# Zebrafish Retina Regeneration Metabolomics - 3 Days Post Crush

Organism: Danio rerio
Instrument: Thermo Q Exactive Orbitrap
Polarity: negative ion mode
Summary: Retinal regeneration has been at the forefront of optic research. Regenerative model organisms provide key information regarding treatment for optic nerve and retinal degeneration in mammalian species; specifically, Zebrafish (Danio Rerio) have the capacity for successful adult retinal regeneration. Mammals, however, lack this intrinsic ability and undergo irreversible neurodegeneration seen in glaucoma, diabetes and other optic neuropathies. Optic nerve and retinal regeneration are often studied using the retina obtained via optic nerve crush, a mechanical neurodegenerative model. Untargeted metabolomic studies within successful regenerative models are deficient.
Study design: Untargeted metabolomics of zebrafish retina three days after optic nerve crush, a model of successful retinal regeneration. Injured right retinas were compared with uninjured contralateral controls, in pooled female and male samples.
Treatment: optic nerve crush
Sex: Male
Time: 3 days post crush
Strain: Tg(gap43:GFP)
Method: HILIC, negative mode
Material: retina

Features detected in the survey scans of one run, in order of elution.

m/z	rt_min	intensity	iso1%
119.946	5.93	1.3e5	-
302.074	5.93	1.2e5	-
102.055	5.94	2.2e6	5
184.059	5.94	8.4e5	-
103.039	5.94	5.0e5	-
214.070	5.94	3.4e5	-
254.962	5.94	2.2e5	-
173.093	5.94	1.8e5	-
187.109	5.94	1.7e5	-
174.954	5.94	1.7e5	-
266.063	5.94	1.4e5	-
314.928	5.94	1.4e5	-
233.030	5.94	1.3e5	-
91.028	5.94	1.3e5	-
281.052	5.96	7.1e5	11
232.979	5.96	3.9e5	-
264.041	5.96	2.3e5	-
154.947	5.96	2.0e5	-
112.987	5.96	1.2e5	-
232.925	5.98	1.3e6	-
173.009	5.98	1.1e6	-
236.953	5.98	6.1e5	-
340.968	5.98	4.5e5	15
310.097	5.98	4.3e5	-
118.926	5.98	3.3e5	-
115.920	5.98	1.0e5	-
108.011	6.00	1.3e6	-
114.933	6.00	5.4e5	-
310.903	6.00	4.4e5	-
220.026	6.00	3.9e5	-
190.015	6.00	3.8e5	-
276.111	6.00	2.8e5	-
265.070	6.00	2.0e5	-
281.978	6.00	1.8e5	-
165.019	6.00	1.7e5	-
196.028	6.00	1.6e5	-
370.870	6.00	1.1e5	30
117.928	6.01	1.3e6	7
272.884	6.01	7.2e5	-
195.906	6.01	4.5e5	13
